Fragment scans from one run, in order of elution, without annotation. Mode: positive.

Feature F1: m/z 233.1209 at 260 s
{121.068, 9}; {129.070, 8}; {131.087, 12};
{155.062, 9}; {185.060, 24}; {187.117, 9};
{191.109, 29}; {203.071, 25}; {215.105, 25};
{233.119, 100}

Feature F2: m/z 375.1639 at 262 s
{121.066, 6}; {197.062, 34}; {212.086, 89};
{213.088, 11}; {227.109, 100}; {228.109, 8};
{317.082, 11}; {332.107, 9}; {347.130, 6};
{375.163, 10}

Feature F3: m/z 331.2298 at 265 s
{95.088, 10}; {153.946, 10}; {159.886, 9};
{161.086, 10}; {174.916, 7}; {245.047, 5};
{331.225, 100}

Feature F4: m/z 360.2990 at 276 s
{79.023, 100}; {80.029, 11}; {83.086, 12};
{98.067, 10}; {102.093, 11}; {167.148, 12};
{247.244, 18}; {266.255, 9}; {282.278, 87};
{301.264, 11}

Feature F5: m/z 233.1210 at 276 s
{161.061, 31}; {176.083, 27}; {185.053, 19};
{191.108, 46}; {192.106, 18}; {200.081, 15};
{203.074, 27}; {215.108, 43}; {216.116, 15};
{233.118, 100}

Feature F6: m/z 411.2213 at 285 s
{91.055, 10}; {105.070, 10}; {121.065, 15};
{131.089, 10}; {135.044, 41}; {153.055, 13};
{177.056, 8}; {189.054, 100}; {269.116, 28};
{352.383, 11}

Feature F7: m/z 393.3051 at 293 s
{79.053, 11}; {135.080, 17}; {149.097, 10};
{150.066, 11}; {164.994, 11}; {165.087, 15};
{177.124, 13}; {209.152, 11}; {361.274, 100};
{362.276, 18}

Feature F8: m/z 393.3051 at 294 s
{121.094, 32}; {133.067, 18}; {135.080, 23};
{150.063, 20}; {152.085, 12}; {165.086, 38};
{177.128, 65}; {305.218, 15}; {361.276, 100};
{362.274, 13}

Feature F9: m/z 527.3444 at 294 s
{146.071, 6}; {149.060, 6}; {173.060, 14};
{177.058, 6}; {189.093, 10}; {191.073, 12};
{207.101, 100}; {208.106, 9}; {249.113, 29};
{250.116, 7}

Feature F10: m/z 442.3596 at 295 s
{93.072, 17}; {95.091, 29}; {135.079, 32};
{159.115, 23}; {179.145, 24}; {206.255, 22};
{207.157, 21}; {361.271, 100}; {362.269, 29};
{393.298, 50}

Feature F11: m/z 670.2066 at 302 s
{116.053, 7}; {128.143, 7}; {172.117, 9};
{205.005, 7}; {281.044, 5}; {464.108, 14};
{465.112, 13}; {466.111, 100}; {467.110, 14};
{468.107, 22}

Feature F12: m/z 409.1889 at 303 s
{89.042, 11}; {116.053, 73}; {117.055, 6};
{130.068, 6}; {148.025, 7}; {172.090, 5};
{172.113, 100}; {173.120, 15}; {204.085, 58};
{354.806, 4}

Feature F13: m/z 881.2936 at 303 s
{116.053, 33}; {128.145, 4}; {172.115, 48};
{173.118, 8}; {286.037, 3}; {471.104, 68};
{472.106, 35}; {473.102, 100}; {474.100, 20};
{475.099, 10}

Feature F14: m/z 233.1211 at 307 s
{91.057, 24}; {128.065, 22}; {159.081, 23};
{161.063, 29}; {176.084, 29}; {185.063, 21};
{191.109, 48}; {203.072, 42}; {215.107, 28};
{233.118, 100}

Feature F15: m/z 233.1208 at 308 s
{128.063, 36}; {134.038, 27}; {147.044, 27};
{173.095, 26}; {175.074, 55}; {176.050, 28};
{185.060, 55}; {191.108, 100}; {203.067, 94};
{215.111, 91}

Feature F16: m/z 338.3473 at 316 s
{93.068, 74}; {95.085, 45}; {114.091, 73};
{135.117, 51}; {139.109, 45}; {142.123, 49};
{149.131, 57}; {163.142, 53}; {303.306, 100};
{321.311, 69}

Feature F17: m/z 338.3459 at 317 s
{109.101, 24}; {111.119, 31}; {177.164, 29};
{184.168, 25}; {212.187, 24}; {282.277, 22};
{296.331, 28}; {303.301, 36}; {321.315, 41};
{338.345, 100}

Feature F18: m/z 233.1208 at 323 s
{129.076, 16}; {161.061, 21}; {175.077, 24};
{176.084, 16}; {185.060, 18}; {191.107, 65};
{199.073, 15}; {203.072, 32}; {215.110, 31};
{233.117, 100}

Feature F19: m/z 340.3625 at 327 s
{88.077, 11}; {211.058, 2}; {217.087, 2};
{270.314, 2}; {284.295, 15}; {340.360, 100}

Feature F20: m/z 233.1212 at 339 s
{145.065, 18}; {171.087, 14}; {175.078, 27};
{176.086, 14}; {185.061, 39}; {191.110, 55};
{200.087, 11}; {203.070, 31}; {215.107, 17};
{233.120, 100}

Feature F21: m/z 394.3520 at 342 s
{106.065, 11}; {134.096, 100}; {135.096, 5};
{250.158, 9}; {309.254, 11}; {311.872, 6};
{315.145, 5}; {322.254, 15}; {323.259, 18};
{337.263, 9}

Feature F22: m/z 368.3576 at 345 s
{144.100, 5}; {282.314, 100}; {283.316, 11};
{292.889, 5}; {312.307, 7}; {324.332, 5};
{326.340, 60}; {327.344, 13}; {328.189, 6};
{368.356, 28}

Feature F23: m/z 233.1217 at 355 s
{132.057, 18}; {145.065, 26}; {158.073, 16};
{161.060, 19}; {175.077, 33}; {186.060, 28};
{191.109, 58}; {199.076, 23}; {203.074, 22};
{233.118, 100}

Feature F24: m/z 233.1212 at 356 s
{105.047, 19}; {141.070, 30}; {157.064, 33};
{161.059, 22}; {169.101, 25}; {176.085, 46};
{191.107, 100}; {199.074, 22}; {203.070, 76};
{215.108, 71}

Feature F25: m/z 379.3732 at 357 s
{82.073, 8}; {100.061, 11}; {158.015, 10};
{210.990, 6}; {295.064, 7}; {359.071, 8};
{373.707, 10}; {379.371, 100}

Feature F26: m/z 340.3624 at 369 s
{84.077, 14}; {97.105, 13}; {109.109, 9};
{152.997, 7}; {172.955, 6}; {185.047, 5};
{200.208, 7}; {233.014, 6}; {335.850, 7};
{340.358, 100}

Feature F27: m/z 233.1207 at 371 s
{129.069, 27}; {144.060, 20}; {147.048, 23};
{159.022, 18}; {160.048, 28}; {176.085, 28};
{185.063, 27}; {191.109, 66}; {203.070, 28};
{215.106, 100}

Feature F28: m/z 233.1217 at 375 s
{129.074, 17}; {141.073, 15}; {153.072, 14};
{161.058, 11}; {187.114, 12}; {191.111, 27};
{199.079, 12}; {203.056, 11}; {215.109, 35};
{233.118, 100}

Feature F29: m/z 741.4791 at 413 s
{327.079, 21}; {383.140, 37}; {439.202, 42};
{495.264, 92}; {496.274, 23}; {551.326, 45};
{607.388, 68}; {608.400, 20}; {663.453, 100};
{664.453, 37}

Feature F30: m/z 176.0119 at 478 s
{76.999, 10}; {79.023, 5}; {86.004, 41};
{86.995, 14}; {95.010, 100}; {95.999, 8};
{104.016, 44}; {116.006, 40}; {125.011, 9};
{146.007, 6}

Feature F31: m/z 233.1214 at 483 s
{128.062, 34}; {129.068, 27}; {131.086, 25};
{145.066, 32}; {185.063, 62}; {191.107, 46};
{197.102, 30}; {203.069, 52}; {215.108, 43};
{233.117, 100}

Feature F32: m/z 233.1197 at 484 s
{105.072, 19}; {117.072, 17}; {128.060, 30};
{161.061, 19}; {175.077, 20}; {185.063, 16};
{191.105, 69}; {203.068, 37}; {215.108, 37};
{233.117, 100}

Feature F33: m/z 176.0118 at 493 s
{76.992, 7}; {86.004, 58}; {86.993, 9};
{95.010, 100}; {96.004, 13}; {104.014, 47};
{107.001, 7}; {116.006, 11}; {125.011, 24};
{146.009, 9}

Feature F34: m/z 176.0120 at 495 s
{77.000, 4}; {86.005, 28}; {86.993, 13};
{95.010, 100}; {95.988, 4}; {104.015, 41};
{116.007, 26}; {125.012, 12}; {127.009, 4};
{146.009, 9}

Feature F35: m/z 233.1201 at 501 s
{115.057, 21}; {141.071, 19}; {158.071, 20};
{175.078, 19}; {176.081, 35}; {185.061, 20};
{191.108, 79}; {203.070, 52}; {215.107, 48};
{233.118, 100}

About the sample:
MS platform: Maxis II HD Bruker q-TOF
Study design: A spectral library of natural product standards from the NIH NGC collection, analysed by untargeted LC-MS/MS in positive ionization mode. Each run is a pooled well of pure compounds from a 96-well plate, so there are no experimental groups to compare.
Run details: run type: standard; material: octanedioic acid
Study: NIH NGC Natural Products 2406 Standards analyzed by untargeted LC-MS/MS in positive ionization mode - part 1
